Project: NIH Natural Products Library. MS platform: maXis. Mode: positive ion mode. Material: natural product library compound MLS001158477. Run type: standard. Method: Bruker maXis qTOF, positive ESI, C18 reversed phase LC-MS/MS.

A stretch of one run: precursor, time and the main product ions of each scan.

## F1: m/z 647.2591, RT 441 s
(121.0186,100); (171.0299,96); (299.3172,95); (580.7155,91); (130.1540,87); (528.2500,87); (616.9272,84); (226.9489,82); (509.3336,82); (111.9397,76); (155.0073,76); (218.1107,76); (391.3217,75); (149.0352,73)

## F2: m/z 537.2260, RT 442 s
(369.2061,100); (480.7959,39); (351.8275,34); (273.1737,33); (108.9342,32); (380.3482,32); (152.1369,32); (144.9069,30); (293.8674,30); (348.0930,30); (405.6797,30); (477.3501,30); (350.0620,30); (372.1639,30)

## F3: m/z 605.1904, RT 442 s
(603.4383,100); (537.3901,62); (538.3924,43); (230.1292,15); (602.3920,14); (198.9992,14); (538.2092,14); (228.1257,13); (229.1459,13); (547.4182,13); (252.9061,13); (576.3401,12); (585.0882,12); (251.1841,12)

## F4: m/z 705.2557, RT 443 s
(538.3931,100); (226.9563,85); (537.3902,80); (184.8839,41); (582.3713,37); (703.4464,37); (609.3771,36); (539.4242,34); (391.1878,32); (402.2675,31); (545.3758,31); (615.1982,31); (263.0585,31); (440.1475,31)

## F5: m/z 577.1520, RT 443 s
(168.9359,100); (575.4183,72); (388.2136,57); (143.0158,54); (575.3814,54); (243.9566,51); (358.8280,50); (409.1441,48); (575.4489,48); (187.9573,42); (161.9451,41); (196.9382,41); (240.9642,41); (155.0424,39)

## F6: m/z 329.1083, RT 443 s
(162.9357,100); (134.9400,62); (116.9257,58); (225.0042,56); (147.0929,55); (164.9361,54); (173.0060,54); (219.0011,51); (222.9935,50); (246.0095,50); (190.9707,49); (216.9864,48); (220.9949,48); (223.0976,44)

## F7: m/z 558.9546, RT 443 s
(528.3049,100); (491.8651,93); (299.2552,88); (556.4799,88); (281.2857,86); (305.0987,86); (476.6981,84); (525.8238,81); (557.3159,79); (184.8839,77); (538.3384,77); (302.2166,74); (480.4250,74); (556.1755,72)

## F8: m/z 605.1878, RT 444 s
(537.3954,100); (603.4448,44); (538.3975,31); (309.2744,19); (217.1420,18); (542.3248,18); (602.3539,18); (537.4664,17); (370.2086,16); (352.1974,16); (158.9628,14); (221.0956,14); (246.1522,14); (486.2712,14)

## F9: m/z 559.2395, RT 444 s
(230.9967,100); (411.2309,93); (289.9469,84); (201.1301,71); (499.2734,69); (557.4150,69); (557.4573,69); (389.2616,65); (186.0848,64); (252.9855,64); (207.9589,62); (385.1221,62); (498.3710,62); (227.1950,56)

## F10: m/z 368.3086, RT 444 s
(324.3395,100); (321.0824,89); (340.1886,82); (207.0672,78); (301.2074,73); (352.7093,67); (357.3293,58); (333.2751,56); (231.0995,47); (353.9064,35); (213.1049,27)

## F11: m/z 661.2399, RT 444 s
(456.1790,100); (201.7858,91); (658.4207,81); (133.1020,80); (185.8867,76); (204.9846,74); (239.9601,74); (243.1989,74); (293.1720,72); (575.3232,70); (252.8747,69); (659.2585,69); (301.1970,67); (495.3587,67)

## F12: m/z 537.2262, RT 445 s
(369.2038,100); (370.1966,48); (494.4641,45); (329.7997,43); (449.0190,42); (283.1549,42); (216.8458,39); (370.2265,38); (502.2260,38); (270.9940,37); (388.1706,37); (166.9808,36); (204.1221,36); (371.1473,36)

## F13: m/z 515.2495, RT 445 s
(143.0164,100); (115.0220,31); (104.9999,20); (144.0191,10); (202.1234,9); (133.0307,9); (457.3057,8); (344.1954,8); (161.0265,7); (257.2528,7); (248.1302,7); (404.1964,7); (220.1357,7); (456.3041,7)

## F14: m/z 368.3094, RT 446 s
(363.7954,100); (236.0392,85); (322.0316,78); (215.0208,72); (347.2693,70); (290.1028,68); (348.1898,68); (294.1747,65); (365.1709,63); (124.1533,58); (324.3286,57); (338.1395,55); (233.0885,52); (322.0566,45)

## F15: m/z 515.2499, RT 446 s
(143.0163,100); (115.0204,29); (133.0327,13); (144.0175,12); (161.0275,10); (104.9999,6); (119.0157,4); (97.1034,3); (248.1240,3); (266.1404,3); (135.0283,3); (239.2482,3); (102.9591,3); (117.0186,3)

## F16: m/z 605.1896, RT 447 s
(537.3953,100); (538.4008,29); (603.3887,17); (250.1410,11); (517.3724,9); (540.3720,9); (179.0106,8); (537.3228,8); (325.1907,8); (198.8953,8); (417.2783,7); (512.6267,7); (249.0060,7); (284.0797,7)

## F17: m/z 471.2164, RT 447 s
(172.0909,100); (181.1199,86); (468.4515,86); (429.3745,84); (358.3455,82); (280.3284,80); (337.1737,78); (469.3695,78); (116.0514,71); (117.0483,69); (469.3161,69); (342.2617,65); (269.8613,59); (467.4433,59)

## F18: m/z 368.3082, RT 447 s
(269.0119,100); (324.3272,98); (285.8840,96); (311.2161,90); (188.7821,74); (213.0175,72); (172.9352,68); (200.1154,60); (325.3363,48); (262.0135,40); (283.1513,20)

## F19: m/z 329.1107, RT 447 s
(136.9369,100); (160.9256,73); (128.9917,63); (216.9765,55); (144.9596,52); (162.9385,52); (180.9470,52); (146.9320,51); (220.0001,51); (208.9759,48); (240.2720,48); (134.9081,47); (236.9510,47); (116.9314,45)

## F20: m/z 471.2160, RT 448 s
(268.8521,100); (116.0523,96); (172.1144,81); (349.1895,74); (433.1939,72); (124.8817,69); (143.0014,65); (387.1752,65); (208.0765,63); (242.9909,61); (319.3336,59); (414.8874,59); (123.9338,57); (271.1184,54)

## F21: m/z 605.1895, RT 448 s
(537.3939,100); (538.3987,46); (544.3911,20); (603.4324,19); (387.2457,18); (296.9119,18); (143.1109,16); (269.9334,16); (279.2001,16); (329.0988,16); (369.1561,16); (184.8867,15); (280.1920,15); (537.4814,15)

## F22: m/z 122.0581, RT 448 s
(107.0713,100); (106.0660,34); (107.1078,11)

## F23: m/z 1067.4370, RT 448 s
(553.3662,100); (537.3951,42); (554.3677,35); (551.4261,31); (555.3776,31); (552.4231,25); (556.3732,22); (538.3840,14); (514.5891,14); (554.2521,14); (549.3254,14); (556.4049,14); (459.1209,13); (242.9258,13)

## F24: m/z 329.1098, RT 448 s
(134.9400,100); (169.8400,65); (146.9313,55); (130.8817,48); (178.9622,45); (217.8875,45); (261.0320,45); (178.9303,44); (100.9655,41); (166.9268,41); (140.9808,39); (180.9433,39); (256.2565,39); (167.0425,38)

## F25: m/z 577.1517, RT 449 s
(240.9597,100); (575.4101,84); (574.3977,70); (409.1550,67); (242.9583,66); (574.3210,45); (175.0513,43); (230.9902,39); (178.1166,37); (167.1094,36); (170.9389,34); (379.7818,32); (394.3553,31); (226.9490,30)

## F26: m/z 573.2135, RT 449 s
(240.9548,100); (553.8539,65); (287.1610,64); (190.1273,56); (95.0105,52); (361.4039,49); (174.0101,46); (526.4951,45); (540.3539,41); (409.1519,40); (538.7913,40); (562.8835,40); (152.9604,39); (571.3177,39)

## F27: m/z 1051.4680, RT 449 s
(537.3953,100); (538.3972,35); (539.3950,11); (540.3934,2)

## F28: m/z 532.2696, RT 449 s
(143.0140,100); (529.3795,48); (105.0008,38); (133.0560,29); (161.0235,27); (146.0280,23); (262.1394,23); (530.4528,23); (363.2983,21); (489.2865,21); (475.2827,20); (530.3199,20); (115.0118,19); (145.0100,19)

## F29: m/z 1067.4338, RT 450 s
(553.3617,100); (555.3687,20); (554.3745,17); (538.3802,16); (193.2466,13); (551.4089,12); (897.6238,12); (537.3943,11); (158.9702,10); (226.9460,10); (551.3089,10); (455.9239,9); (403.1344,9); (538.4100,9)

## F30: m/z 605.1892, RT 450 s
(537.3923,100); (538.3955,48); (539.3854,22); (548.8256,19); (569.8130,17); (263.9891,16); (247.1316,15); (603.4208,15); (300.9103,14); (423.9032,14); (502.0521,14); (198.9937,14); (253.1216,14); (318.9354,14)

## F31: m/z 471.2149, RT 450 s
(172.1233,100); (369.2976,98); (468.7793,94); (156.0951,84); (205.1242,82); (357.1487,78); (348.2863,76); (140.1479,73); (116.0536,63); (355.3193,63); (173.1186,61); (388.1706,61); (416.2263,51); (337.3758,47)

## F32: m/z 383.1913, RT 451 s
(284.8217,100); (244.0064,76); (176.9312,28); (176.1009,26); (351.0812,26); (121.0483,20); (242.8203,11)

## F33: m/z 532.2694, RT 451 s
(143.0164,100); (529.3726,66); (530.3649,60); (105.0028,44); (144.0193,29); (329.0157,25); (325.8069,22); (217.1184,20); (414.1093,20); (161.0347,19); (449.8078,18); (463.1768,18); (498.3440,17); (184.8785,17)

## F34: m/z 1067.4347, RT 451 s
(553.3684,100); (555.3651,27); (537.3804,23); (554.3691,20); (551.4102,13); (184.9001,9); (538.3876,9); (474.5019,7); (552.7068,7); (122.1016,7); (548.1075,7); (363.8940,7); (189.1817,7); (481.8963,7)

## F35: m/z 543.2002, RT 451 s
(540.3932,100); (401.1566,64); (249.0626,59); (208.9817,55); (333.1000,55); (178.9409,53); (541.3887,51); (150.9315,50); (162.9369,50); (403.1587,46); (218.0520,44); (422.1673,44); (219.0004,43); (191.9704,42)

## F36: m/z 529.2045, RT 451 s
(143.0143,100); (177.1298,64); (438.3456,64); (133.0353,50); (342.2618,44); (115.0203,43); (163.1154,43); (144.0120,42); (170.0034,42); (527.3243,41); (331.1599,38); (484.3899,38); (158.9652,36); (160.9588,36)

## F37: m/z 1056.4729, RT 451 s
(538.3975,100); (537.3941,97); (539.3936,40); (540.3967,11); (369.2053,1); (541.3976,1)

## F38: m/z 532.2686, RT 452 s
(529.3710,100); (530.3740,92); (143.0156,88); (118.0128,56); (297.2754,48); (115.0196,40); (145.0099,40); (161.0237,38); (429.2591,35); (142.9894,33); (228.1798,33); (483.3902,32); (492.3463,31); (163.1097,29)

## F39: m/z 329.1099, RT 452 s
(162.9371,100); (134.9398,83); (160.9234,70); (226.9669,50); (215.1083,47); (158.8196,45); (245.0105,45); (182.9463,43); (218.9907,42); (204.9617,41); (239.0913,40); (222.9790,39); (118.9574,38); (165.0242,38)

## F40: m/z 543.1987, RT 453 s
(541.3962,100); (540.3979,74); (329.1064,59); (164.9398,45); (152.1884,41); (160.9133,39); (232.9608,37); (163.9266,36); (178.9542,36); (331.1147,36); (421.1578,36); (170.9440,36); (203.1251,35); (240.9557,35)

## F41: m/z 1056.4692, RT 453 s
(537.3945,100); (538.3973,93); (539.3958,35); (540.3970,10); (541.3991,2)

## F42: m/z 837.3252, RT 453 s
(226.9510,100); (537.3813,81); (321.0963,80); (233.0702,76); (776.7473,73); (287.2789,68); (255.2410,67); (666.1646,67); (219.0729,64); (184.8839,60); (585.3818,60); (220.9948,59); (319.1485,56); (321.1748,56)

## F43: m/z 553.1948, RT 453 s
(550.6304,100); (551.6235,49); (184.8856,47); (305.2098,35); (551.3371,34); (271.1153,31); (219.9725,30); (519.3091,29); (216.1460,28); (299.3381,28); (551.4142,28); (188.9711,27); (239.2085,27); (172.0911,26)

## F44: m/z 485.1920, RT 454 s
(125.8668,100); (250.1319,79); (212.1066,73); (311.2937,73); (482.2637,70); (310.2972,68); (244.0532,66); (326.2312,61); (480.4865,59); (298.3128,52); (225.1417,46); (315.1896,45); (149.0863,41); (406.7912,41)

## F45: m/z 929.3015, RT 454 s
(415.1834,100); (116.0526,54); (537.3954,53); (416.1948,35); (538.3909,24); (172.1138,20); (174.1047,14); (417.1935,13); (204.0966,13); (217.1449,12); (540.4006,12); (197.9899,12); (300.1410,11); (297.8146,11)

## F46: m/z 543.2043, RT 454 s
(540.3972,100); (162.9364,54); (539.3969,50); (216.9846,48); (330.1107,45); (180.9460,39); (194.9364,36); (273.0435,35); (233.0005,34); (140.9879,33); (233.9554,33); (262.0203,33); (116.9258,32); (181.0290,29)

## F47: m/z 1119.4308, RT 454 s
(537.3956,100); (538.3981,47); (539.3891,26); (181.9433,10); (223.1542,8); (232.9640,8); (536.3873,8); (544.8651,8); (136.9455,7); (158.9577,7); (491.5786,7); (221.0838,7); (304.1783,7); (258.1238,7)

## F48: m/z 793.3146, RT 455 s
(538.4219,100); (279.1636,94); (280.0922,90); (227.1890,83); (184.8813,79); (279.0805,79); (455.2401,77); (761.4809,77); (226.9520,75); (275.1676,75); (789.5656,75); (279.1138,71); (535.4933,71); (707.0048,71)

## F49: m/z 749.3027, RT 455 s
(184.8894,100); (537.4001,77); (225.9846,68); (715.4335,61); (351.2120,60); (427.6815,60); (574.6837,59); (155.0302,55); (709.3697,53); (538.4312,51); (107.9664,49); (564.0790,49); (681.4727,49); (249.0219,48)

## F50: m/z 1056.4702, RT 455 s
(537.3937,100); (538.3982,91); (539.3948,42); (540.3991,9); (369.2101,1); (541.4031,1); (370.2126,1)

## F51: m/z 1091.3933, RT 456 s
(577.3299,100); (579.3334,58); (578.3384,30); (575.4182,19); (412.1422,18); (580.3343,18); (409.1508,17); (240.9582,16); (410.1529,16); (304.1540,15); (127.1136,14); (321.2143,13); (375.1611,12); (290.1232,12)

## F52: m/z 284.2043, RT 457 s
(194.8769,100); (254.1104,85); (271.0660,81); (102.0906,71); (137.0573,71); (273.0587,68); (240.2376,56); (281.8268,47); (206.9984,15); (158.8272,8)

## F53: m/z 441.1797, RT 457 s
(438.2707,100); (371.1818,98); (179.9220,85); (226.0683,76); (403.2343,73); (341.2207,69); (338.3555,68); (157.0638,64); (418.9675,61); (439.1878,58); (164.1587,49); (282.2681,8)

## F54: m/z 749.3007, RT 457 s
(519.3815,100); (670.1467,98); (670.4301,92); (711.3901,92); (577.3514,90); (418.1898,83); (331.1419,79); (240.9569,77); (444.9542,75); (192.9424,73); (409.1442,73); (380.1815,71); (595.3632,71); (311.2971,69)

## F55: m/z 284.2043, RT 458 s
(213.0992,100); (228.2314,95); (267.1127,86); (243.1712,81); (132.9276,76); (173.1660,70)

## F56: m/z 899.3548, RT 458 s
(537.3939,100); (538.3987,43); (539.3950,21); (383.2170,8); (174.1154,7); (386.2482,7); (537.1209,6); (537.0518,6); (153.0223,5); (143.0159,5); (184.8950,5); (385.2639,5); (540.3988,5); (541.4146,5)

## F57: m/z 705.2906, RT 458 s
(537.4165,100); (226.9506,92); (537.4067,63); (364.1679,55); (236.0731,50); (159.0759,49); (283.1787,49); (587.3641,48); (661.9601,48); (239.0240,46); (331.1097,45); (672.4217,45); (380.1975,44); (101.0617,43)

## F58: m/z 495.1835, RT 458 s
(130.1610,100); (332.7015,80); (264.1738,69); (270.3198,69); (394.4072,66); (131.1643,64); (137.0950,64); (255.2256,59); (187.1317,53); (492.2500,53); (145.1348,51); (174.1127,51); (230.8608,42); (493.2882,42)

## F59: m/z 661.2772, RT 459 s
(310.3044,100); (137.0598,81); (147.9972,77); (388.2455,76); (488.2968,73); (478.1729,69); (346.7806,66); (452.7807,66); (216.9251,65); (515.2083,65); (641.5348,63); (184.8895,61); (615.5101,61); (659.5656,61)

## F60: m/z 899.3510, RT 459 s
(537.3933,100); (538.3978,48); (539.3847,13); (197.0725,7); (328.3665,6); (387.2657,6); (487.9626,6); (385.2302,6); (541.3932,6); (362.9231,6); (172.1199,6); (388.2886,6); (441.0880,6); (174.0864,5)
